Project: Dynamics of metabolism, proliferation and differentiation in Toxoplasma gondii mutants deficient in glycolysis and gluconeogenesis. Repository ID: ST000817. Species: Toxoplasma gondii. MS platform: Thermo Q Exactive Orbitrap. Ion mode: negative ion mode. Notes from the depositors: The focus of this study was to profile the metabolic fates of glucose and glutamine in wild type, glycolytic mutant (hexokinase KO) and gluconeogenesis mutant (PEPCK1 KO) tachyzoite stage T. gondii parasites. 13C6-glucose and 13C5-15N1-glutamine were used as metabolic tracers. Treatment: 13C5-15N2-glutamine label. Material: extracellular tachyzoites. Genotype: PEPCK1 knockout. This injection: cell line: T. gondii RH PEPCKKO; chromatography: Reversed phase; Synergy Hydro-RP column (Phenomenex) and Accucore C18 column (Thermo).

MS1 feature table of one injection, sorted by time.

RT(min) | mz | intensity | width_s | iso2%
17.55 | 330.878 | 1.3e5 | 11 | -
17.55 | 124.982 | 6.2e4 | 3 | -
17.56 | 115.039 | 2.6e5 | 29 | -
17.56 | 101.023 | 1.1e5 | 26 | -
17.56 | 218.982 | 9.7e4 | 20 | -
17.56 | 638.835 | 9.0e4 | 13 | -
17.56 | 195.050 | 8.8e4 | 21 | -
17.56 | 201.149 | 7.4e4 | 4 | -
17.57 | 168.875 | 1.3e5 | 38 | -
17.57 | 248.849 | 8.4e4 | 11 | -
17.57 | 334.864 | 8.0e4 | 18 | -
17.58 | 440.816 | 2.2e5 | 16 | -
17.58 | 181.862 | 6.1e4 | 3 | -
17.58 | 534.805 | 1.7e5 | 21 | -
17.58 | 362.956 | 6.0e4 | 2 | -
17.58 | 586.820 | 2.2e5 | 17 | -
17.58 | 221.902 | 7.2e4 | 15 | -
17.59 | 125.899 | 9.5e4 | 3 | -
17.59 | 474.835 | 7.9e4 | 5 | -
17.59 | 433.872 | 7.8e4 | 15 | -
17.59 | 246.852 | 7.6e4 | 5 | -
17.59 | 144.903 | 1.2e5 | 14 | -
17.60 | 211.061 | 8.1e4 | 6 | -
17.60 | 328.790 | 7.5e4 | 3 | -
17.60 | 376.813 | 7.2e4 | 13 | -
17.60 | 185.045 | 6.8e4 | 17 | -
17.60 | 221.082 | 6.7e4 | 5 | -
17.60 | 271.228 | 1.0e5 | 3 | -
17.60 | 302.899 | 9.9e4 | 25 | -
17.60 | 124.885 | 8.2e4 | 29 | -
17.60 | 246.936 | 8.2e4 | 6 | -
17.60 | 576.865 | 6.8e4 | 9 | -
17.60 | 132.029 | 6.1e4 | 3 | -
17.61 | 508.877 | 1.7e5 | 22 | -
17.61 | 318.799 | 9.8e4 | 17 | -
17.61 | 344.853 | 6.5e4 | 4 | -
17.61 | 436.878 | 6.1e4 | 2 | -
17.62 | 359.872 | 7.5e4 | 14 | -
17.62 | 576.792 | 1.2e5 | 25 | -
17.62 | 386.879 | 9.2e4 | 4 | -
17.62 | 306.919 | 8.6e4 | 12 | -
17.62 | 437.814 | 8.1e4 | 12 | -
17.62 | 277.877 | 7.9e4 | 12 | -
17.62 | 389.877 | 7.5e4 | 12 | -
17.62 | 498.849 | 7.4e4 | 17 | -
17.62 | 712.225 | 7.0e4 | 3 | -
17.62 | 592.838 | 6.9e4 | 11 | -
17.62 | 474.834 | 6.8e4 | 3 | -
17.62 | 489.284 | 6.1e4 | 2 | -
17.62 | 222.899 | 6.0e4 | 8 | -
17.63 | 229.874 | 1.7e5 | 65 | -
17.63 | 373.905 | 7.8e4 | 13 | -
17.63 | 654.808 | 7.8e4 | 12 | -
17.63 | 311.860 | 6.0e4 | 3 | -
17.64 | 232.998 | 2.0e5 | 24 | -
17.64 | 243.947 | 1.2e5 | 26 | -
17.64 | 334.824 | 6.3e4 | 2 | -
17.64 | 271.228 | 6.9e4 | 12 | -
17.64 | 280.905 | 6.6e4 | 6 | -
17.65 | 174.864 | 1.9e5 | 39 | -
17.65 | 298.835 | 9.8e4 | 20 | -
17.65 | 231.871 | 6.2e4 | 4 | -
17.66 | 303.145 | 7.0e4 | 3 | -
17.66 | 275.906 | 6.1e4 | 22 | -
17.66 | 261.134 | 2.9e5 | 5 | -
17.66 | 365.884 | 2.1e5 | 36 | -
17.66 | 201.076 | 2.1e5 | 5 | -
17.66 | 187.133 | 2.0e5 | 47 | -
17.66 | 233.103 | 1.7e5 | 2 | -
17.66 | 161.045 | 1.5e5 | 45 | -
17.66 | 215.092 | 9.3e4 | 19 | -
17.66 | 146.045 | 8.1e4 | 11 | -
17.66 | 368.817 | 7.8e4 | 15 | -
17.66 | 191.034 | 7.6e4 | 16 | -
17.66 | 289.129 | 7.1e4 | 2 | -
17.66 | 665.216 | 9.1e4 | 16 | -
17.66 | 257.139 | 6.4e4 | 7 | -
17.67 | 280.939 | 1.1e5 | 27 | -
17.67 | 222.886 | 6.6e4 | 5 | -
17.67 | 352.854 | 8.1e4 | 43 | -
17.68 | 102.948 | 1.3e5 | 39 | -
17.68 | 178.814 | 9.2e4 | 3 | -
17.68 | 306.773 | 6.9e4 | 4 | -
17.68 | 165.930 | 6.0e4 | 3 | -
17.68 | 446.833 | 2.1e5 | 28 | -
17.68 | 505.802 | 9.0e4 | 7 | -
17.68 | 638.835 | 6.4e4 | 2 | -
17.69 | 446.906 | 1.0e5 | 22 | -
17.69 | 125.899 | 8.3e4 | 3 | -
17.69 | 201.149 | 7.1e4 | 10 | -
17.70 | 300.902 | 2.7e5 | 37 | -
17.70 | 602.793 | 7.0e4 | 9 | -
17.70 | 216.937 | 6.2e4 | 5 | -
17.70 | 514.820 | 9.4e4 | 25 | -
17.70 | 168.919 | 6.3e4 | 3 | -
17.70 | 181.899 | 6.6e4 | 7 | -
17.70 | 221.082 | 6.1e4 | 26 | -
17.71 | 284.114 | 8.3e4 | 1 | -
17.71 | 267.072 | 8.0e4 | 18 | -
17.71 | 341.233 | 6.4e4 | 2 | -
17.71 | 308.770 | 6.3e4 | 11 | -
17.71 | 160.069 | 6.2e4 | 5 | -
17.73 | 289.938 | 6.6e4 | 4 | -
17.73 | 205.935 | 6.2e4 | 5 | -
17.74 | 227.905 | 9.0e4 | 14 | -
17.74 | 125.872 | 7.9e4 | 2 | -
17.74 | 404.847 | 1.3e5 | 36 | -
17.74 | 462.805 | 1.0e5 | 29 | -
17.74 | 182.045 | 1.0e5 | 31 | -
17.74 | 448.831 | 9.5e4 | 5 | -
17.74 | 141.911 | 9.4e4 | 35 | -
17.75 | 188.932 | 2.9e5 | 50 | -
17.75 | 306.773 | 7.0e4 | 25 | -
17.75 | 134.913 | 6.1e4 | 13 | -
17.75 | 335.891 | 6.8e4 | 22 | -
17.75 | 144.066 | 7.3e4 | 12 | -
17.76 | 272.899 | 1.2e5 | 21 | -
17.76 | 192.932 | 6.9e4 | 16 | -
17.76 | 175.828 | 6.1e4 | 5 | -
17.77 | 103.919 | 1.4e5 | 51 | -
17.77 | 237.934 | 6.8e4 | 17 | -
17.78 | 127.003 | 7.0e4 | 5 | -
17.78 | 303.145 | 6.0e4 | 8 | -
17.79 | 205.071 | 6.1e4 | 8 | -
17.79 | 130.050 | 6.0e4 | 5 | -
17.79 | 111.044 | 7.1e4 | 7 | -
17.79 | 207.976 | 6.2e4 | 19 | -
17.81 | 179.935 | 8.3e4 | 21 | -
17.81 | 241.108 | 7.0e4 | 10 | -
17.82 | 250.884 | 8.4e4 | 20 | -
17.83 | 472.834 | 1.6e5 | 24 | -
17.83 | 394.891 | 2.7e5 | 33 | -
17.84 | 228.960 | 2.0e5 | 31 | -
17.85 | 452.850 | 7.3e4 | 10 | -
17.87 | 297.827 | 1.2e5 | 50 | -
17.87 | 147.938 | 8.1e4 | 28 | -
17.87 | 211.061 | 6.8e4 | 2 | -
17.87 | 394.818 | 6.4e4 | 2 | -
17.88 | 280.140 | 6.5e4 | 27 | -
17.89 | 219.009 | 6.7e4 | 16 | -
17.90 | 199.899 | 7.6e4 | 35 | -
17.92 | 191.932 | 1.5e5 | 32 | -
17.93 | 196.943 | 9.3e4 | 11 | -
17.93 | 307.856 | 3.1e5 | 57 | -
17.93 | 239.903 | 1.9e5 | 57 | -
17.93 | 318.872 | 7.4e4 | 17 | -
17.93 | 306.938 | 7.1e4 | 27 | -
17.94 | 125.899 | 8.2e4 | 2 | -
17.94 | 540.822 | 7.2e4 | 16 | -
17.94 | 420.842 | 8.8e4 | 45 | -
17.95 | 375.844 | 1.3e5 | 39 | -
17.95 | 223.798 | 3.3e5 | 2 | -
17.95 | 123.901 | 3.0e5 | 5 | -
17.95 | 221.800 | 2.9e5 | 1 | -
17.95 | 225.796 | 2.0e5 | 1 | -
17.95 | 125.899 | 9.7e4 | 2 | -
17.95 | 240.855 | 6.8e4 | 12 | -
17.95 | 193.839 | 6.5e4 | 1 | -
17.96 | 112.998 | 8.1e4 | 9 | -
17.96 | 289.130 | 7.4e4 | 7 | -
17.99 | 215.075 | 8.2e4 | 6 | -
18.00 | 146.960 | 3.4e5 | 17 | -
18.01 | 168.948 | 7.5e4 | 18 | -
18.02 | 262.912 | 6.5e4 | 9 | -
18.02 | 238.858 | 1.0e5 | 12 | -
18.03 | 150.982 | 1.5e5 | 36 | -
18.03 | 161.849 | 6.1e4 | 43 | -
18.03 | 229.902 | 6.0e4 | 9 | -
18.03 | 236.930 | 8.4e4 | 22 | -
18.04 | 384.802 | 7.6e4 | 27 | -
18.06 | 125.899 | 7.8e4 | 7 | -
18.07 | 394.831 | 1.2e5 | 41 | -
18.07 | 231.871 | 6.3e4 | 43 | -
18.07 | 326.843 | 1.8e5 | 38 | -
18.08 | 230.766 | 1.9e5 | 43 | -
18.08 | 198.936 | 6.8e4 | 53 | -
18.09 | 237.888 | 6.2e4 | 14 | -
18.10 | 125.899 | 6.4e4 | 4 | -
18.11 | 342.815 | 9.0e4 | 28 | -
18.12 | 154.897 | 9.7e4 | 3 | -
18.15 | 184.933 | 7.4e4 | 13 | -
18.15 | 462.819 | 6.5e4 | 30 | -
18.15 | 212.929 | 1.1e5 | 29 | -
18.16 | 322.831 | 1.2e5 | 52 | -
18.16 | 185.892 | 9.0e4 | 28 | -
18.16 | 443.832 | 7.1e4 | 38 | -
18.16 | 478.791 | 6.1e4 | 8 | -
18.16 | 280.917 | 6.0e4 | 26 | -
18.17 | 196.894 | 1.2e5 | 38 | -
18.17 | 164.934 | 1.1e5 | 47 | -
18.17 | 160.930 | 8.7e4 | 38 | -
18.17 | 194.889 | 7.8e4 | 33 | -
18.17 | 310.871 | 7.5e4 | 39 | -
18.17 | 394.818 | 6.1e4 | 5 | -
18.18 | 332.860 | 2.0e5 | 52 | -
18.18 | 198.880 | 6.2e4 | 29 | -
18.20 | 186.855 | 3.5e5 | 58 | -
18.20 | 180.912 | 3.3e5 | 40 | -
18.20 | 188.852 | 1.2e5 | 36 | -
18.20 | 216.889 | 8.1e4 | 53 | -
